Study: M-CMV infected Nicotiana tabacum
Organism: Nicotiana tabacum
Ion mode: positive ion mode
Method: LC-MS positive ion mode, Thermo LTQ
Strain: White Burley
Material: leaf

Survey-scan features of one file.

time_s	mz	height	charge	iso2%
47	226.1	4.4e5	1	6
47	286.1	7.2e5	1	3
47	118.0	2.1e5	-	-
48	224.9	1.9e5	-	-
48	274.2	1.2e5	1	-
48	210.1	2.1e6	1	3
48	242.0	4.0e5	1	-
48	131.1	3.7e5	-	-
49	175.1	6.5e5	1	2
49	360.1	2.3e6	1	4
49	701.9	5.2e5	1	8
49	174.1	1.6e5	-	-
49	343.0	1.3e5	1	-
49	325.1	1.2e5	1	-
50	335.2	2.2e5	1	-
50	676.9	1.4e5	1	10
50	701.2	8.2e4	-	-
50	255.1	1.1e6	1	3
50	144.1	1.7e5	-	-
51	150.1	2.2e5	-	-
52	84.0	5.7e5	1	-
52	172.1	1.2e5	1	-
52	272.1	1.1e5	1	-
52	102.0	6.6e5	1	-
52	330.2	2.1e5	1	3
53	135.0	3.7e5	-	-
53	152.0	2.1e6	1	-
53	322.0	2.0e5	1	7
53	161.1	1.0e5	-	-
55	136.0	8.2e6	1	-
55	330.1	1.6e5	-	-
56	303.1	8.0e4	-	-
57	146.1	6.6e5	1	-
57	244.1	3.2e5	1	-
58	118.0	3.9e6	1	1
59	515.4	8.6e4	1	10
59	130.1	3.6e5	1	-
59	242.1	1.0e5	-	-
60	256.1	5.3e5	1	3
63	132.1	5.9e5	1	-
